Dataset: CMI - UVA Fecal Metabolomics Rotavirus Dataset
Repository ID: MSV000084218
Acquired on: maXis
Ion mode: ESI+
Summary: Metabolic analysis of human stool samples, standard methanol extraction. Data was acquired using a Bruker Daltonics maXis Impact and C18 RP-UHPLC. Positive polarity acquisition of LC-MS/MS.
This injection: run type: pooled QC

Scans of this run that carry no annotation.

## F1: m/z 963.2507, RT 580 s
149.045, 29
167.057, 33
207.034, 21
221.080, 12
225.046, 36
226.045, 22
239.098, 62
240.095, 15
248.991, 21
267.001, 25
281.050, 31
285.012, 42
299.063, 100
300.064, 37
301.061, 16
341.020, 13
344.978, 13
355.074, 58
356.074, 30
357.068, 13
359.026, 31
371.099, 14
415.040, 20
429.090, 73
430.093, 29
503.109, 37
504.111, 17
505.102, 14

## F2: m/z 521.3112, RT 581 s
91.056, 6
111.114, 4
149.043, 10
167.058, 10
190.999, 9
196.992, 6
207.033, 12
209.012, 9
223.067, 37
224.065, 9
225.046, 25
226.045, 19
227.028, 11
228.901, 5
239.098, 5
281.050, 6
282.053, 6
299.064, 31
300.066, 9
302.069, 6
332.950, 4
344.979, 5
359.029, 5
361.047, 4
392.817, 5
415.033, 8
416.038, 5
521.312, 100

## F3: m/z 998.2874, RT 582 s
147.068, 9
149.047, 15
167.055, 10
207.034, 13
221.084, 9
223.066, 20
225.047, 26
239.098, 14
267.003, 15
281.052, 15
285.012, 48
299.063, 61
300.065, 14
301.061, 13
341.033, 9
355.073, 68
356.075, 22
357.067, 11
359.029, 22
371.104, 100
372.102, 19
373.099, 17
415.046, 10
429.097, 25
445.121, 34
446.122, 13
447.117, 17
503.108, 19

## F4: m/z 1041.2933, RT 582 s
149.046, 47
167.057, 26
207.035, 15
223.059, 17
225.044, 43
239.096, 26
267.000, 53
267.999, 16
281.053, 16
282.054, 15
285.011, 67
299.062, 53
300.063, 19
341.020, 21
343.004, 20
355.071, 100
356.074, 20
357.072, 27
359.028, 42
371.101, 96
372.109, 25
373.098, 23
429.092, 57
430.090, 18
431.088, 29
445.121, 52
503.108, 48
504.101, 17

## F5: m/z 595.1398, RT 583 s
165.076, 12
190.131, 13
191.004, 11
197.076, 13
207.034, 16
209.012, 14
223.030, 13
223.070, 18
225.045, 32
227.024, 15
265.028, 12
267.998, 13
281.046, 26
283.036, 26
285.010, 36
297.081, 13
299.063, 100
300.066, 17
301.058, 13
310.319, 23
327.339, 18
355.069, 79
356.066, 25
357.075, 28
371.122, 12
487.483, 13
593.553, 17
593.606, 24

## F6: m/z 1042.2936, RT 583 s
147.066, 16
149.046, 49
167.055, 15
207.032, 21
223.063, 17
225.048, 21
239.099, 51
267.002, 24
281.054, 26
285.010, 43
299.065, 77
300.064, 29
301.064, 17
324.990, 14
355.071, 100
356.074, 48
357.074, 20
359.030, 65
361.025, 20
371.104, 82
372.102, 23
373.101, 18
429.092, 59
430.090, 20
431.089, 16
445.120, 38
503.117, 42
504.112, 23

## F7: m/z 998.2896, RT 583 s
149.046, 29
167.054, 21
207.033, 11
221.087, 11
223.064, 40
225.046, 51
267.000, 46
267.999, 11
281.052, 29
283.043, 10
285.012, 33
286.013, 28
299.065, 70
324.989, 11
355.071, 66
356.073, 22
359.031, 29
360.027, 16
361.023, 14
371.102, 100
372.100, 28
373.100, 10
429.090, 23
430.090, 17
445.127, 35
446.126, 16
503.110, 12
504.106, 11

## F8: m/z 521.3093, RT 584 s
137.059, 3
148.065, 4
150.048, 5
155.032, 3
167.059, 8
168.055, 11
184.117, 3
191.004, 4
196.978, 3
199.998, 3
207.032, 10
209.017, 8
223.064, 39
224.067, 11
225.046, 17
227.020, 3
227.051, 5
267.001, 5
281.053, 4
282.054, 6
299.063, 34
300.063, 14
301.058, 9
326.951, 4
359.023, 3
415.043, 9
416.045, 5
521.309, 100

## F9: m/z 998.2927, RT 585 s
147.066, 20
191.008, 16
207.033, 19
225.055, 21
265.020, 26
267.003, 32
281.053, 36
282.046, 15
285.010, 59
299.061, 54
300.062, 26
304.022, 15
341.015, 22
355.070, 85
356.068, 15
357.078, 25
359.023, 15
361.019, 19
371.102, 100
372.101, 19
373.104, 33
429.081, 20
430.100, 16
431.090, 19
445.121, 38
446.127, 33
447.121, 18
519.139, 25

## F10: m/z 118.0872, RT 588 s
76.932, 41
118.087, 100

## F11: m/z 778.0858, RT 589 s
147.068, 5
149.045, 6
167.056, 10
194.996, 5
212.915, 7
223.062, 6
225.933, 6
228.910, 5
241.944, 5
243.947, 11
245.945, 5
254.975, 6
264.903, 5
285.009, 6
297.932, 7
299.059, 5
315.945, 6
317.944, 10
355.070, 12
373.099, 7
429.951, 7
439.992, 6
449.946, 6
541.988, 5
561.968, 8
693.995, 100
694.990, 7
736.044, 32

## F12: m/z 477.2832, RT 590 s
81.071, 11
97.015, 6
97.042, 6
99.045, 6
101.062, 7
119.003, 6
121.100, 6
123.082, 7
124.122, 6
126.029, 5
144.007, 5
155.031, 10
157.088, 6
165.094, 5
196.919, 6
233.198, 6
249.181, 5
259.999, 6
281.113, 7
326.214, 5
364.179, 6
366.174, 5
419.203, 5
431.287, 5
475.277, 5
475.336, 6
475.517, 5
477.287, 100

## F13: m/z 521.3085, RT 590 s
99.081, 4
137.095, 3
161.010, 3
167.057, 6
183.062, 4
190.901, 4
191.003, 9
205.012, 4
207.024, 4
208.033, 5
209.011, 7
223.065, 13
224.066, 4
225.045, 7
226.043, 6
230.877, 3
252.953, 3
265.023, 4
266.993, 7
281.051, 10
299.062, 15
300.066, 5
301.063, 5
302.063, 4
346.973, 4
415.039, 6
417.038, 5
521.311, 100

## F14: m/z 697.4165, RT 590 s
107.976, 4
123.084, 4
155.021, 4
180.994, 4
190.902, 4
193.016, 4
196.098, 4
199.093, 4
211.028, 6
211.100, 4
216.098, 4
223.041, 5
255.118, 5
267.044, 5
271.121, 4
273.154, 4
299.124, 4
316.198, 4
323.230, 6
338.764, 5
365.308, 4
377.663, 6
399.162, 4
463.217, 5
625.308, 4
637.219, 4
695.585, 6
697.414, 100

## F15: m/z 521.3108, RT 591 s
97.031, 4
149.049, 4
167.059, 9
171.057, 4
188.987, 5
190.902, 5
191.001, 16
207.033, 4
223.070, 16
224.067, 8
225.046, 17
226.048, 7
239.093, 4
264.721, 4
265.023, 5
276.860, 4
281.055, 5
282.062, 4
284.058, 3
299.063, 43
300.067, 12
392.955, 5
409.179, 4
415.029, 7
415.954, 4
435.049, 3
459.302, 3
521.310, 100

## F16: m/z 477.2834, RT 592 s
80.947, 7
115.972, 7
123.010, 6
123.052, 8
145.024, 6
167.105, 5
217.053, 6
223.071, 5
251.051, 11
279.016, 6
294.141, 9
319.230, 5
322.940, 6
334.032, 8
365.153, 5
375.161, 6
383.296, 6
393.784, 6
395.059, 5
407.298, 5
431.388, 6
439.227, 6
451.365, 6
454.980, 7
462.429, 6
474.293, 6
475.404, 5
477.286, 100

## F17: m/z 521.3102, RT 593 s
91.057, 5
111.045, 3
140.047, 4
147.067, 3
149.048, 7
155.028, 3
167.057, 9
179.069, 3
182.091, 4
190.923, 3
208.032, 3
209.013, 8
209.084, 3
211.942, 3
223.065, 23
224.061, 7
225.043, 16
226.040, 6
268.996, 4
281.053, 7
283.033, 4
299.062, 18
300.059, 9
326.971, 6
395.480, 4
407.160, 4
416.052, 4
521.311, 100

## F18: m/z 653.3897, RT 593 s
93.069, 4
109.103, 4
110.036, 4
130.060, 4
132.105, 4
137.088, 7
140.986, 4
156.034, 4
165.087, 3
168.057, 5
184.076, 4
211.010, 4
227.023, 8
232.106, 5
239.086, 4
239.116, 4
244.950, 4
302.169, 4
315.151, 6
345.178, 4
355.072, 4
375.073, 4
386.153, 3
403.203, 6
407.304, 7
419.185, 3
644.925, 3
653.387, 100

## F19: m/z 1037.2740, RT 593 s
149.047, 39
167.060, 12
205.091, 11
207.034, 36
208.043, 10
221.085, 22
222.086, 12
223.064, 15
225.048, 22
239.095, 60
281.050, 10
282.051, 12
283.030, 13
285.011, 45
299.060, 46
300.062, 60
313.111, 11
344.975, 12
355.074, 100
359.026, 17
369.131, 12
373.084, 15
418.992, 25
429.086, 55
430.087, 11
431.102, 15
503.112, 29
504.132, 13

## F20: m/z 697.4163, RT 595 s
82.939, 6
104.060, 6
140.048, 6
149.014, 8
170.056, 7
190.899, 12
196.982, 6
208.917, 6
209.014, 6
225.041, 6
227.042, 7
256.060, 10
271.147, 6
277.215, 7
282.138, 9
289.260, 10
293.148, 6
308.295, 6
314.168, 6
327.893, 7
331.139, 7
364.993, 6
369.167, 6
435.206, 6
521.289, 7
680.432, 9
695.347, 6
697.418, 100

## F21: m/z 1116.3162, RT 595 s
149.045, 26
167.058, 49
191.002, 14
221.083, 16
225.048, 16
226.043, 22
239.092, 16
265.016, 17
266.998, 52
281.050, 37
285.007, 35
286.010, 42
299.065, 100
300.061, 33
301.058, 15
341.024, 14
355.071, 70
356.073, 34
357.065, 23
359.033, 29
360.031, 19
371.098, 31
373.090, 21
429.089, 54
445.122, 21
448.119, 14
503.106, 19
1099.297, 22

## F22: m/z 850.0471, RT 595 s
149.950, 3
175.988, 5
227.929, 6
228.914, 5
245.937, 13
248.920, 4
319.937, 4
451.954, 3
563.968, 4
675.985, 9
808.003, 100
809.012, 20
810.011, 4

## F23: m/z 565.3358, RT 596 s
104.077, 3
123.076, 3
137.056, 3
151.138, 3
155.029, 3
172.036, 3
192.997, 3
199.058, 3
207.034, 3
212.134, 4
225.047, 5
270.141, 4
271.120, 3
275.916, 3
281.298, 5
282.283, 12
293.152, 3
299.228, 4
299.869, 3
309.329, 8
310.317, 8
315.143, 3
330.861, 3
397.189, 5
439.207, 5
525.986, 3
563.290, 4
565.333, 100

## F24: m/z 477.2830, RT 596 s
80.949, 14
119.083, 5
126.061, 4
137.058, 3
138.907, 7
139.039, 4
142.994, 4
145.015, 4
171.015, 4
195.137, 4
209.084, 4
216.061, 3
226.161, 5
236.023, 4
237.893, 4
276.849, 4
277.148, 4
288.991, 3
307.106, 5
348.126, 3
362.847, 4
409.224, 6
419.216, 5
419.247, 4
474.261, 4
475.213, 6
475.407, 10
477.282, 100

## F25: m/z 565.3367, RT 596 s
81.071, 4
128.966, 2
140.047, 2
162.973, 2
181.083, 2
185.045, 2
190.903, 2
191.042, 3
207.036, 3
221.023, 2
223.071, 5
224.067, 3
299.316, 2
309.331, 2
310.316, 9
318.763, 2
327.357, 2
339.905, 2
392.301, 2
399.237, 4
400.984, 3
406.326, 2
431.000, 2
434.962, 2
467.704, 3
493.246, 2
562.324, 3
565.337, 100

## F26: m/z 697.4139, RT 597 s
77.987, 8
118.913, 6
138.101, 8
142.899, 6
156.083, 5
177.064, 6
181.047, 6
190.903, 26
191.902, 17
206.933, 5
210.917, 6
213.998, 6
232.069, 8
269.070, 6
300.063, 5
355.073, 5
367.175, 5
397.022, 7
400.992, 8
462.338, 6
463.220, 6
585.289, 7
607.383, 5
635.619, 6
651.626, 6
694.598, 5
695.388, 5
697.415, 100

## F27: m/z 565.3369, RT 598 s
109.101, 3
111.044, 2
111.123, 4
136.119, 2
137.048, 3
139.076, 3
155.035, 3
162.993, 3
176.074, 3
188.902, 3
209.009, 5
214.066, 3
216.059, 7
223.070, 7
235.130, 4
255.142, 3
279.120, 2
279.289, 3
282.278, 5
310.317, 6
311.294, 3
336.997, 3
373.037, 3
378.001, 3
461.193, 3
552.895, 3
562.553, 3
565.334, 100

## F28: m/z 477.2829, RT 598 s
80.948, 23
82.944, 5
98.071, 7
107.009, 5
137.097, 5
138.910, 5
140.072, 5
156.033, 4
173.011, 6
183.068, 8
186.113, 5
223.070, 6
223.119, 5
226.042, 5
231.062, 5
252.032, 5
301.814, 5
308.868, 5
310.905, 9
320.951, 5
363.153, 5
400.983, 6
416.901, 6
428.857, 5
460.316, 5
474.287, 5
474.490, 8
477.284, 100

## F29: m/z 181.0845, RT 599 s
80.949, 7
83.060, 9
83.082, 8
99.044, 10
102.949, 5
121.966, 7
123.044, 20
123.083, 13
138.102, 10
145.016, 7
155.126, 12
168.061, 11
181.084, 100
